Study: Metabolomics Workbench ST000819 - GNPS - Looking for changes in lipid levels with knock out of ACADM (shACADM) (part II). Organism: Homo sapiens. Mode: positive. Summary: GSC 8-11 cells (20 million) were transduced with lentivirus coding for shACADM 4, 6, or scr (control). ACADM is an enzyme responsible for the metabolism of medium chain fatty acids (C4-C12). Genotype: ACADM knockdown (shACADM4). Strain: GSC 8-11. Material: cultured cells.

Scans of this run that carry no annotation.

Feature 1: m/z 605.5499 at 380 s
605.5498 100
588.3304 13
570.3262 2
389.3045 33

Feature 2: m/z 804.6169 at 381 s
804.6095 100
787.5637 18
746.5674 58
588.5441 13
521.3034 5
520.3044 3
184.0729 18

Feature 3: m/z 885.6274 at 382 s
885.6182 100
868.5892 6
785.5886 8
784.5819 50
637.5444 4
608.5600 17
607.5552 8
606.5549 8
389.3050 5
184.0724 14

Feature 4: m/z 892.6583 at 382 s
875.5997 4
834.5983 100
615.5716 10
184.0715 8

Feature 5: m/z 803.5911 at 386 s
803.5850 61
786.5614 99
587.5376 100
546.3194 7
522.3170 5
520.2997 43
350.3033 10
339.2888 9
102.0562 17

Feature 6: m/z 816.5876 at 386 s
816.5778 100
758.5663 4
756.5480 2
675.5317 23
631.5626 28
184.0726 11

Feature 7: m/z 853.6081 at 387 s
853.6008 48
836.5772 63
766.5676 5
736.5786 4
654.5530 11
637.5536 100
596.3345 4
570.3206 8
102.0559 7

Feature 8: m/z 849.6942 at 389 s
849.6980 12
734.5679 100
718.5766 4
184.0728 12

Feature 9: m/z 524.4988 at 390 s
524.5024 17
506.4931 100
488.4816 8
268.2642 5
264.2687 10
250.2527 37
238.2540 5
236.2377 13

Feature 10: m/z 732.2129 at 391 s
591.5348 5
185.0762 9
184.0734 100

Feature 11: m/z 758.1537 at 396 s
748.6089 5
185.0753 12
184.0749 100

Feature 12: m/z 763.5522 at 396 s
761.1425 6
187.0805 6
186.0782 43
185.0768 56
184.0735 100

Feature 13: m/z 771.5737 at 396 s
760.5819 100
723.4932 17
630.5416 15
599.5000 10
184.0732 35

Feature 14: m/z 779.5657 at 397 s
779.5575 100
760.5853 4
739.4530 1
651.4369 6
638.5320 1
594.5480 4
577.5170 4
504.3440 10
491.3058 1
478.3296 9

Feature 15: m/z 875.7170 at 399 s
875.7180 13
788.6081 16
760.5820 100
184.0728 11

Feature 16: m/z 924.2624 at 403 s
924.2690 100
889.2443 9
889.2037 7
519.1532 5
445.1124 15
429.0876 18
371.1010 21
355.0707 21
341.0171 7
281.0515 6

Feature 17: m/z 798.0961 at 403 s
798.0898 35
787.6039 86
786.5983 100
750.5197 6
750.4948 5
749.5018 12
626.5225 11
625.5149 9
184.0725 37

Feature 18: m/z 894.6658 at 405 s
894.6621 42
877.6158 8
836.6165 100
811.6051 11
709.6044 7
617.5866 17
184.0709 9

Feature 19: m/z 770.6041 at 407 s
770.5997 100
629.5405 15
628.5329 3
627.5305 1
184.0722 20

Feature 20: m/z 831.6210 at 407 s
831.6227 100
814.5924 40
786.5988 8
748.5906 5
744.5560 19
646.5808 17
632.5679 15
615.5693 82
603.5330 18
184.0722 6

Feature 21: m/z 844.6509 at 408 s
786.5992 100
703.5627 6
659.5870 17
184.0723 14

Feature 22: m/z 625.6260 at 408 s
625.6206 100
608.4002 7
608.3713 4
552.3155 6
551.3351 4
538.5202 10
520.5050 18
496.2694 7
264.2699 12
88.1122 42

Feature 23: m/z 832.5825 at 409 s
832.5878 57
774.5979 100
773.5040 7
745.5605 4
649.5116 5
184.0724 12

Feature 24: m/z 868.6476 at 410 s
810.5970 49
683.5958 100

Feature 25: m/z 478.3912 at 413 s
478.3945 65
461.3775 7
337.2645 20
88.1135 100

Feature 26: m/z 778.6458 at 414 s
720.5892 100
637.5520 10
184.0728 14

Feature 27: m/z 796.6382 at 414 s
779.5842 7
737.5093 7
655.5579 93
654.5567 11
653.5533 7
613.5184 5
607.5668 73
185.0773 4
184.0734 100

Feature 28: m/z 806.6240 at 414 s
789.5823 71
748.6123 100
747.6118 12
665.5488 14
590.5588 58
589.5576 7
521.3074 17
520.3048 13
184.0739 15
102.0560 10

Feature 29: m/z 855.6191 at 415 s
838.5940 27
797.6257 100
796.6222 6
768.5543 27
639.5726 24
627.5357 23
570.3180 10
352.3213 5
184.0735 9
102.0554 5

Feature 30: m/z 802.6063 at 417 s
744.5865 100
661.5532 46
536.3123 8
442.3066 9
413.3037 93
390.2743 52
387.2899 6
361.2723 10
185.0769 7
184.0726 38
